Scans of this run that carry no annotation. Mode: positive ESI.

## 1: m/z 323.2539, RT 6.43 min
95.084[20]
137.125[15]
141.129[20]
155.180[26]
161.058[33]
163.151[24]
183.079[24]
201.898[5]
218.025[23]
233.073[28]
241.209[18]
247.087[28]
249.217[24]
251.082[34]
269.921[10]
276.157[20]
277.088[13]
277.984[3]
283.160[18]
302.978[7]
303.186[13]
304.171[30]
323.257[100]

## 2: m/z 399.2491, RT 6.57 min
166.092[2]
173.073[1]
183.077[2]
189.043[3]
208.076[2]
208.966[1]
228.052[2]
233.064[3]
240.109[2]
241.128[3]
243.162[3]
251.084[2]
261.132[2]
277.095[7]
287.194[1]
292.908[2]
307.166[2]
315.160[3]
321.125[2]
333.131[2]
333.826[2]
335.302[1]
339.237[1]
339.894[2]
352.875[1]
353.166[1]
365.142[2]
375.242[1]
375.668[1]
376.173[2]
377.247[6]
377.741[5]
388.738[2]
390.088[2]
397.258[2]
399.251[100]

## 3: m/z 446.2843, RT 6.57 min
81.070[17]
95.089[20]
133.086[17]
139.052[17]
164.033[15]
194.910[14]
234.070[15]
253.207[11]
253.915[22]
255.894[14]
257.241[15]
284.184[13]
287.146[13]
291.224[10]
314.884[16]
319.944[16]
324.812[18]
346.013[19]
398.871[19]
399.806[20]
406.963[11]
413.177[19]
416.419[16]
416.733[15]
419.219[10]
422.228[20]
423.217[16]
427.107[10]
427.200[10]
428.829[15]
430.197[13]
433.962[16]
443.786[38]
444.294[24]
444.332[15]
446.287[100]

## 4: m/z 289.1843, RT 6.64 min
125.131[5]
139.051[8]
161.063[7]
183.081[8]
189.043[4]
190.042[4]
207.049[6]
212.922[8]
220.937[5]
233.067[2]
245.162[3]
251.077[6]
253.869[2]
254.153[4]
271.090[4]
277.095[8]
277.143[6]
280.898[3]
287.151[5]
287.192[6]
289.184[100]

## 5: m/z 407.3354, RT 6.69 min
89.059[23]
90.065[19]
101.060[15]
113.056[16]
117.093[16]
133.086[66]
158.024[13]
177.115[16]
196.135[19]
236.874[18]
238.085[18]
239.149[20]
241.936[27]
257.242[16]
259.254[18]
282.192[17]
289.192[13]
295.887[16]
297.245[11]
301.272[14]
321.864[13]
323.119[13]
323.350[23]
324.354[18]
326.820[15]
339.245[15]
352.869[29]
361.857[14]
363.310[11]
368.888[16]
384.833[13]
386.905[14]
388.891[12]
398.345[19]
404.750[22]
407.331[100]

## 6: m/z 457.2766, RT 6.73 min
121.100[22]
170.115[16]
177.036[19]
177.935[27]
204.083[22]
205.008[23]
207.055[18]
237.865[19]
243.213[23]
243.899[23]
251.082[13]
281.920[20]
285.121[20]
307.108[21]
307.685[13]
311.204[18]
312.886[17]
315.216[22]
317.164[22]
317.208[19]
333.350[27]
368.795[21]
368.872[25]
369.369[18]
385.244[16]
386.876[15]
387.888[14]
390.352[24]
399.873[29]
420.836[24]
428.844[18]
432.228[20]
437.330[16]
439.209[13]
440.825[22]
457.272[100]

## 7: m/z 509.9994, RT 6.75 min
87.050[24]
95.017[26]
101.073[21]
109.062[20]
136.947[19]
150.968[23]
157.121[18]
175.077[34]
175.094[33]
180.003[20]
187.010[24]
233.068[22]
247.929[42]
277.095[22]
281.081[25]
327.209[32]
337.172[29]
352.249[22]
355.217[28]
410.476[40]
426.658[25]
430.769[39]
442.999[27]
446.864[19]
456.002[26]
459.842[31]
488.819[19]
490.268[20]
493.367[20]
494.933[29]
499.000[43]
504.270[25]
507.498[100]
508.016[24]

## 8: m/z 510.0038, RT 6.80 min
87.042[63]
89.062[41]
95.084[38]
107.084[50]
123.117[38]
133.090[57]
166.087[44]
175.134[52]
207.053[100]
233.069[66]
249.070[46]
271.146[52]
279.116[42]
293.154[42]
377.311[41]
381.201[41]
424.475[76]
433.479[46]
453.284[37]
453.964[36]
464.868[38]
487.811[47]
495.480[49]
495.539[41]
497.755[42]
498.481[50]
499.002[44]
501.284[44]
505.976[42]
507.495[84]
508.004[90]

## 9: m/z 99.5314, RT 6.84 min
79.018[100]
88.028[48]
91.028[37]

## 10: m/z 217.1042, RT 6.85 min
167.030[14]
174.239[4]
183.106[4]
217.105[100]

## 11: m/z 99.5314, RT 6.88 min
79.017[29]
88.023[100]
89.024[15]
97.030[38]

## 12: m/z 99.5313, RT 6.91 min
79.017[22]
87.003[18]
88.023[100]
89.108[15]
96.011[16]
97.029[23]
97.108[7]
97.994[14]

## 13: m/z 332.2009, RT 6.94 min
89.059[5]
100.986[5]
145.027[10]
151.098[25]
160.058[8]
161.835[2]
167.066[9]
175.029[5]
182.072[18]
187.026[6]
213.089[36]
216.934[11]
218.040[5]
221.071[2]
226.001[3]
234.125[10]
235.960[7]
249.061[12]
255.227[6]
258.248[4]
263.085[4]
273.187[2]
283.258[30]
284.268[5]
285.171[4]
293.088[5]
303.178[4]
310.184[6]
314.209[4]
321.108[8]
321.196[6]
332.205[100]

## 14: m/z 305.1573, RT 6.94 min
108.078[7]
204.135[6]
219.136[4]
233.083[4]
244.913[8]
266.123[7]
267.161[4]
269.193[5]
285.173[8]
286.179[7]
287.223[5]
303.185[49]
303.267[4]
303.308[7]
305.160[100]

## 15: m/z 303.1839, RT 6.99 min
187.907[3]
196.089[3]
212.923[2]
234.918[1]
267.166[11]
268.168[2]
269.197[1]
285.174[22]
285.294[2]
287.201[2]
301.152[2]
303.183[100]

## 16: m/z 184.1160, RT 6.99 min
81.066[21]
84.953[22]
97.994[26]
102.975[29]
109.103[18]
116.005[18]
125.986[25]
126.056[23]
143.956[18]
143.996[48]
162.008[100]
179.978[17]

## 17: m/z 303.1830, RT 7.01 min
107.103[14]
227.201[15]
267.170[32]
268.172[10]
284.219[9]
285.177[17]
285.275[11]
286.172[14]
286.275[13]
303.187[100]

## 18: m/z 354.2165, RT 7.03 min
152.056[7]
160.059[13]
167.063[9]
175.031[6]
182.075[10]
195.076[10]
219.052[4]
223.047[7]
235.093[2]
257.073[5]
263.231[10]
264.241[5]
279.177[14]
284.271[5]
290.899[9]
291.107[6]
293.088[8]
308.914[6]
313.285[5]
331.308[11]
334.300[5]
339.120[7]
354.217[100]

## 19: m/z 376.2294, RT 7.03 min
89.057[1]
133.089[5]
175.178[4]
182.071[7]
189.042[3]
204.081[10]
219.055[3]
239.068[2]
249.107[9]
257.070[5]
258.161[5]
260.155[5]
261.043[5]
261.869[3]
263.086[2]
283.267[15]
297.082[4]
319.101[4]
323.195[8]
330.852[4]
332.209[6]
348.212[1]
349.848[7]
358.845[3]
374.221[3]
374.353[3]
376.230[100]

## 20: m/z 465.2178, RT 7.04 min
133.088[11]
175.081[8]
185.095[10]
189.044[11]
251.080[8]
251.163[7]
256.877[12]
262.243[8]
281.052[11]
289.200[14]
297.238[8]
299.900[9]
300.068[9]
305.201[8]
308.340[8]
315.213[9]
316.262[9]
322.107[8]
326.054[9]
327.197[7]
333.220[11]
333.341[13]
345.366[7]
350.873[8]
357.234[7]
359.248[12]
361.256[10]
377.265[9]
377.806[10]
385.264[11]
401.258[13]
403.276[28]
404.272[21]
443.858[11]
446.837[7]
465.218[100]

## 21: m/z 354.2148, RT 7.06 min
99.043[30]
237.062[35]
255.092[24]
281.253[34]
308.866[29]
308.921[35]
323.195[34]
354.214[100]

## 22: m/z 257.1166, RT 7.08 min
85.096[7]
111.113[14]
112.027[27]
121.031[20]
138.974[14]
139.109[22]
149.005[11]
151.005[13]
195.091[19]
202.053[20]
203.049[12]
204.067[17]
205.045[11]
205.971[6]
208.012[12]
215.132[16]
220.064[48]
223.048[100]
226.069[16]
236.152[22]
238.077[53]
239.065[20]
245.157[17]
245.764[21]
249.922[16]
254.070[19]
257.115[57]

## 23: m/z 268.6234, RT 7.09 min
150.080[34]
167.008[29]
171.972[25]
194.913[20]
195.054[15]
202.023[34]
204.018[25]
216.859[41]
218.107[32]
220.061[71]
223.051[31]
237.108[43]
243.043[33]
246.074[33]
246.114[100]
246.249[44]
247.081[12]
247.141[9]
252.052[6]
253.113[21]
256.927[15]
257.288[8]
260.075[26]
266.123[82]

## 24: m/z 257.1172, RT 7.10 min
123.119[49]
135.124[57]
174.997[62]
186.138[45]
202.057[55]
205.031[63]
223.048[44]
231.926[100]
235.038[63]
236.278[71]
240.146[15]
240.901[20]
241.107[44]
246.114[61]
246.286[14]
246.729[23]

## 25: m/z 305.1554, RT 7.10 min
88.046[1]
112.029[6]
158.961[4]
243.903[6]
254.914[7]
259.127[5]
303.142[7]
303.193[13]
305.157[100]

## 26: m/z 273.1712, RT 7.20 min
132.045[10]
141.052[5]
145.016[3]
154.056[68]
155.058[9]
157.124[4]
163.028[7]
175.029[8]
191.115[5]
195.171[4]
219.054[15]
225.062[5]
235.048[4]
237.059[13]
238.222[3]
239.240[4]
249.958[4]
251.155[17]
252.162[6]
257.245[4]
263.081[15]
264.079[4]
273.171[100]

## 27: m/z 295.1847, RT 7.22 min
97.096[2]
104.079[2]
155.063[2]
167.065[7]
175.029[2]
176.070[42]
180.070[2]
189.077[2]
207.050[2]
219.052[3]
225.074[2]
226.949[2]
233.074[3]
240.899[2]
250.159[2]
251.077[3]
263.078[10]
271.043[2]
272.054[2]
283.261[6]
287.017[2]
295.184[100]

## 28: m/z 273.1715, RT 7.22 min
137.012[3]
141.049[3]
145.018[4]
154.056[66]
163.031[4]
175.026[6]
190.969[4]
193.035[4]
207.063[5]
212.920[3]
219.048[9]
221.134[5]
237.060[4]
245.045[3]
249.062[3]
251.096[3]
251.160[13]
255.075[3]
257.150[3]
257.931[4]
260.923[4]
262.923[4]
263.077[22]
263.109[5]
273.172[100]

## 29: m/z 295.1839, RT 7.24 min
132.044[3]
140.044[2]
154.062[4]
175.028[5]
176.069[52]
189.046[2]
207.056[5]
219.056[3]
237.068[4]
246.178[2]
251.077[4]
263.080[12]
283.264[9]
284.263[3]
295.185[100]

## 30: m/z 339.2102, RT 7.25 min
95.087[2]
114.097[2]
154.057[2]
167.066[5]
171.035[2]
171.115[3]
173.063[2]
175.032[3]
182.032[2]
189.042[3]
189.077[8]
198.085[2]
201.041[2]
207.055[2]
211.093[8]
219.058[6]
220.094[16]
233.067[2]
237.070[3]
239.234[2]
245.068[3]
251.086[2]
252.872[2]
261.063[2]
263.080[8]
263.195[2]
272.936[1]
281.083[3]
283.264[27]
284.267[3]
286.154[1]
289.097[3]
307.104[9]
326.912[1]
329.880[2]
339.212[100]

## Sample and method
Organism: Homo sapiens
Mass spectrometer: maXis
Extract: ethanol-water 1:1
Clinical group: healthy
Material: facial skin swab
Method: C18 reverse phase, ESI positive, maXis
Project: Shiseido skin samples
